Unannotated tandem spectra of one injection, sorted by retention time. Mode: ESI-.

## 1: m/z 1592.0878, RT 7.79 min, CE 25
mz = [327.2331, 279.2330, 786.5124, 787.5142, 283.2423, 328.2352, 280.2358, 769.5024, 777.5292, 741.5311, 476.2787, 303.2327, 740.5353, 1236.5812, 776.5262, 301.2242, 1028.6870, 140.0107, 984.3055, 526.8879, 815.2432, 116.4904, 159.9138, 126.2250, 160.1777, 76.7185, 87.8741]
rel = [1.000, 0.826, 0.569, 0.548, 0.373, 0.335, 0.232, 0.211, 0.156, 0.149, 0.133, 0.131, 0.129, 0.102, 0.102, 0.095, 0.094, 0.092, 0.088, 0.084, 0.081, 0.075, 0.074, 0.072, 0.072, 0.069, 0.067]

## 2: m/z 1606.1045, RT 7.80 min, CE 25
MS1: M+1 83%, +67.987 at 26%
mz = [279.2327, 790.5387, 740.5237, 303.2327, 253.2167, 301.2209, 504.3115, 478.2940, 87.8375, 82.2803, 740.3713, 224.0680, 259.2466, 850.5539, 160.6872, 791.5502, 953.9037, 619.0385, 870.4227, 982.6058, 493.3983, 293.4361, 486.2929, 1253.1375, 112.8706, 206.6617, 280.2370]
rel = [1.000, 0.803, 0.673, 0.585, 0.231, 0.132, 0.052, 0.042, 0.036, 0.029, 0.027, 0.025, 0.024, 0.024, 0.024, 0.024, 0.023, 0.022, 0.022, 0.022, 0.020, 0.020, 0.020, 0.019, 0.018, 0.017, 0.017]

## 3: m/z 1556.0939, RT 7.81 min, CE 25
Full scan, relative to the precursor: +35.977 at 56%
mz = [279.2328, 740.5235, 741.5269, 253.2166, 280.2359, 769.5007, 303.2328, 254.2195, 301.2079, 478.2952, 801.5392, 673.5263, 649.4573, 93.9659, 168.0432, 86.5334, 1093.2042, 357.4083]
rel = [1.000, 0.778, 0.762, 0.330, 0.266, 0.136, 0.128, 0.108, 0.076, 0.057, 0.054, 0.054, 0.049, 0.044, 0.043, 0.042, 0.041, 0.040]

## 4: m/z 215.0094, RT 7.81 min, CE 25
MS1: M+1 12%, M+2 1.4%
mz = [215.0093, 215.0585, 215.1273, 214.9609]
rel = [1.000, 0.010, 0.009, 0.005]

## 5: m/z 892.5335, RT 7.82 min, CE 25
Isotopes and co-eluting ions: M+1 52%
mz = [112.9846, 892.5349, 327.2327, 255.2325, 391.2250, 283.2442, 87.0076, 152.9953, 409.2359, 230.1728, 823.8523, 661.3692, 216.2556, 190.9713, 78.0661, 467.9176, 78.0718]
rel = [1.000, 0.773, 0.311, 0.262, 0.131, 0.101, 0.093, 0.072, 0.070, 0.055, 0.053, 0.048, 0.047, 0.045, 0.043, 0.040, 0.040]

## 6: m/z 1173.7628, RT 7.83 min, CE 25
mz = [1173.7627, 301.2304, 563.4953, 1026.2297, 1063.5222, 489.4376, 832.8675, 566.9474, 344.8478, 257.1525, 84.1004, 79.9969]
rel = [1.000, 0.388, 0.074, 0.063, 0.060, 0.060, 0.059, 0.058, 0.058, 0.058, 0.057, 0.051]

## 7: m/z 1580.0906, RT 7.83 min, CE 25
mz = [279.2334, 740.5220, 765.5318, 764.5245, 741.5309, 301.2176, 253.2179, 280.2369, 255.2328, 302.2206, 303.2333, 1006.5989, 791.5576, 94.0852, 143.3088, 155.2472, 198.4988, 514.7890, 154.2699, 453.4123, 377.8245, 88.2129]
rel = [1.000, 0.528, 0.524, 0.497, 0.467, 0.432, 0.319, 0.265, 0.210, 0.190, 0.150, 0.108, 0.106, 0.100, 0.098, 0.098, 0.094, 0.094, 0.091, 0.088, 0.085, 0.078]

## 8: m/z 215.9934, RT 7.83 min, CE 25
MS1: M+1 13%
mz = [215.9934, 144.0079]
rel = [1.000, 0.020]

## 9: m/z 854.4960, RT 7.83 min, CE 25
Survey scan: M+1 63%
mz = [327.2333, 786.5090, 279.2329, 283.2433, 794.5532, 304.2364, 305.2388, 303.2326, 476.2789, 280.2369, 306.2411, 281.2383, 229.1955, 140.0111, 792.5577, 196.0369, 327.2771, 282.2417, 279.1984, 793.5479, 582.4972, 458.2682, 393.2406]
rel = [1.000, 0.999, 0.843, 0.411, 0.403, 0.322, 0.226, 0.224, 0.223, 0.135, 0.128, 0.098, 0.080, 0.063, 0.062, 0.061, 0.055, 0.055, 0.054, 0.053, 0.035, 0.034, 0.026]

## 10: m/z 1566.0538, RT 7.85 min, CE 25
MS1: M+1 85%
mz = [327.2328, 786.5073, 279.2328, 283.2441, 476.2774, 301.2321, 303.2320, 786.3421, 140.0109, 760.4902, 229.1946, 110.9475, 854.0888, 475.0200, 113.1402, 142.5121, 79.6174, 341.1715, 84.8218, 144.9142]
rel = [1.000, 0.928, 0.615, 0.275, 0.128, 0.084, 0.075, 0.064, 0.058, 0.053, 0.051, 0.051, 0.045, 0.045, 0.040, 0.038, 0.036, 0.036, 0.036, 0.033]

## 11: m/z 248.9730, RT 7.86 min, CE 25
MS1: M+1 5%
mz = [248.9729, 249.0360]
rel = [1.000, 0.011]

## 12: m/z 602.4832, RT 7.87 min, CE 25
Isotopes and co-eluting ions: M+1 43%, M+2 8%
mz = [602.4830]
rel = [1.000]

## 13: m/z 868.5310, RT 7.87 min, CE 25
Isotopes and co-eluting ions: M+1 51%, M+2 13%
mz = [112.9846, 301.2195, 868.5354, 303.2301, 740.5255, 279.2326, 727.3087, 355.0426, 253.2173, 194.1228, 141.8183, 210.0569]
rel = [1.000, 0.135, 0.047, 0.031, 0.028, 0.022, 0.022, 0.018, 0.018, 0.018, 0.017, 0.015]

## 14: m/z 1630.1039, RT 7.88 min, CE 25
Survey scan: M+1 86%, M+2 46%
mz = [764.5234, 303.2332, 790.5413, 301.2213, 279.2329, 255.2334, 504.3099, 257.2277, 727.8210, 1064.6147, 814.5489, 327.2352, 1135.9567, 515.6719, 572.5195, 554.9651, 91.9919, 152.5223]
rel = [1.000, 0.968, 0.936, 0.790, 0.415, 0.240, 0.113, 0.080, 0.077, 0.069, 0.068, 0.057, 0.056, 0.055, 0.055, 0.052, 0.051, 0.046]

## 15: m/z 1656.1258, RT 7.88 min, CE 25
mz = [303.2330, 790.5402, 791.5468, 279.2320, 304.2365, 229.3046, 280.2351, 301.2225, 765.5413, 87.6593, 197.2309, 504.3091, 557.3022, 99.2837, 633.7399]
rel = [1.000, 0.891, 0.813, 0.439, 0.305, 0.161, 0.150, 0.132, 0.098, 0.097, 0.096, 0.095, 0.094, 0.083, 0.081]

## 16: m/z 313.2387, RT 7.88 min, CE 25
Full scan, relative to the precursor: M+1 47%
mz = [75.0076, 313.2385, 255.2319, 269.2132, 91.0207, 161.8492, 197.7769, 295.8067]
rel = [1.000, 0.835, 0.319, 0.182, 0.061, 0.052, 0.051, 0.045]

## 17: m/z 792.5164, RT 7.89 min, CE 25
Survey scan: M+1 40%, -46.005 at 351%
mz = [303.2329, 792.5267, 281.2487, 279.2334, 304.2361, 280.2357, 305.2398, 506.2904, 740.5220, 259.2434, 329.2484, 168.0055, 301.2078, 253.2163, 113.0232, 255.2312, 278.7897, 247.9803, 138.0629, 88.0574, 94.1075]
rel = [1.000, 0.807, 0.344, 0.258, 0.189, 0.125, 0.066, 0.062, 0.060, 0.058, 0.053, 0.048, 0.040, 0.035, 0.034, 0.028, 0.023, 0.022, 0.020, 0.020, 0.019]

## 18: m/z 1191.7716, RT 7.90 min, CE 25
mz = [301.2125, 974.6035, 914.5916, 1174.7742, 144.9022, 205.1595, 945.3537, 474.9181, 543.6215, 110.9425, 87.8677, 256.1508, 79.0239, 638.8378, 119.8747, 164.1768]
rel = [1.000, 0.308, 0.308, 0.243, 0.221, 0.214, 0.209, 0.203, 0.192, 0.189, 0.186, 0.184, 0.176, 0.175, 0.174, 0.168]

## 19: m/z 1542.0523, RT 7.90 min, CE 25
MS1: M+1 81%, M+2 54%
mz = [303.2328, 786.5073, 736.4925, 327.2330, 253.2174, 279.2328, 283.2431, 259.2425, 450.2658, 217.3805, 760.4701, 754.8466, 140.0104, 185.5049, 517.0067, 301.2156, 431.9883]
rel = [1.000, 0.553, 0.547, 0.406, 0.371, 0.268, 0.144, 0.098, 0.059, 0.054, 0.054, 0.053, 0.052, 0.050, 0.049, 0.048, 0.045]

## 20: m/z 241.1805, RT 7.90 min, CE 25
mz = [241.1801, 197.1536, 197.1172]
rel = [1.000, 0.334, 0.181]

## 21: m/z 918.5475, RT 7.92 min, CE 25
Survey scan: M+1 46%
mz = [112.9846, 918.5475, 301.2049, 327.2332, 301.2455, 281.2496, 303.2339, 786.5060, 408.4849, 538.1036, 180.9836, 279.2315]
rel = [1.000, 0.101, 0.096, 0.076, 0.063, 0.037, 0.030, 0.030, 0.029, 0.026, 0.026, 0.026]

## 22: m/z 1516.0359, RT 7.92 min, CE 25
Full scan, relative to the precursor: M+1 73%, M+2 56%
mz = [303.2326, 760.4938, 736.4944, 255.2321, 281.2272, 253.2152, 325.2162, 452.2791, 227.5999, 301.2274, 227.5791, 1355.5168, 327.2313, 450.2548, 108.8772, 168.0456, 152.5647, 142.3333]
rel = [1.000, 0.825, 0.706, 0.585, 0.518, 0.378, 0.258, 0.141, 0.137, 0.136, 0.091, 0.090, 0.089, 0.086, 0.073, 0.073, 0.067, 0.064]

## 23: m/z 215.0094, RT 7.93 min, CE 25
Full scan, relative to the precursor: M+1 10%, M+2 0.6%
mz = [215.0093, 215.0585, 215.1276]
rel = [1.000, 0.010, 0.009]

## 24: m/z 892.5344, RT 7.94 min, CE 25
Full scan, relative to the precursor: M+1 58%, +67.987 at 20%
mz = [112.9846, 892.5374, 301.2261, 255.2329, 327.2357, 281.2480, 764.5334, 220.8647, 193.1522, 369.2694]
rel = [1.000, 0.157, 0.140, 0.083, 0.070, 0.058, 0.040, 0.038, 0.035, 0.030]

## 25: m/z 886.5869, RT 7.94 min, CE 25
mz = [283.2656, 301.2250, 317.2113, 508.3409, 840.4272, 303.2325, 241.0105, 224.0692, 799.3844, 279.2345, 152.9939, 78.9578, 309.0135, 273.2253, 75.9547]
rel = [1.000, 0.719, 0.520, 0.436, 0.312, 0.303, 0.242, 0.207, 0.206, 0.192, 0.190, 0.183, 0.180, 0.162, 0.144]

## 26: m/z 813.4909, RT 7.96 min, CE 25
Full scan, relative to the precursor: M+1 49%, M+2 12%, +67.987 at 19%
mz = [745.5031, 279.2329, 255.2329, 303.2328, 329.2471, 304.2360, 152.9948, 330.2524, 301.2291, 483.2742, 391.2276, 745.3476, 465.2630, 505.3016, 171.0064, 753.5217, 279.2041, 455.0056, 635.4266, 241.2175, 334.7316]
rel = [1.000, 0.773, 0.251, 0.077, 0.066, 0.061, 0.060, 0.054, 0.033, 0.032, 0.032, 0.024, 0.023, 0.020, 0.016, 0.015, 0.015, 0.013, 0.012, 0.012, 0.011]

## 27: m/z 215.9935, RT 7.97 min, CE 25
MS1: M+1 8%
mz = [215.9931, 144.0081]
rel = [1.000, 0.023]

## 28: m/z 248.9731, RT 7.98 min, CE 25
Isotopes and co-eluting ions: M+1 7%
mz = [248.9730, 249.0355, 249.1496]
rel = [1.000, 0.009, 0.005]

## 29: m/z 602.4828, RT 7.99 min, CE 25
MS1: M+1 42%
mz = [602.4835, 577.1588, 359.7622, 301.2218]
rel = [1.000, 0.014, 0.014, 0.013]

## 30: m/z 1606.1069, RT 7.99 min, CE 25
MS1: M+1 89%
mz = [279.2331, 766.5432, 764.5302, 301.2197, 303.2317, 255.2322, 740.5219, 790.5377, 98.2769, 482.1979, 205.0015, 319.2938, 110.9453, 480.3053, 246.9776, 151.5064, 110.7179, 79.9096]
rel = [1.000, 0.530, 0.493, 0.372, 0.195, 0.171, 0.167, 0.140, 0.087, 0.076, 0.069, 0.067, 0.063, 0.062, 0.061, 0.058, 0.058, 0.056]

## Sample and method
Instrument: Thermo Q Exactive Plus Orbitrap
Preparation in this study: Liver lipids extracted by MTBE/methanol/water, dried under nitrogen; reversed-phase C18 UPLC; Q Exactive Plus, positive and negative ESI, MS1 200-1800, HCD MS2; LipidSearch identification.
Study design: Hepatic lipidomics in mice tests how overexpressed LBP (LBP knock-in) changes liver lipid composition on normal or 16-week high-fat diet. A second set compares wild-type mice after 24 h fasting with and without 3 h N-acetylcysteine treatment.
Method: negative mode, reversed phase C18
Run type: pooled QC
Run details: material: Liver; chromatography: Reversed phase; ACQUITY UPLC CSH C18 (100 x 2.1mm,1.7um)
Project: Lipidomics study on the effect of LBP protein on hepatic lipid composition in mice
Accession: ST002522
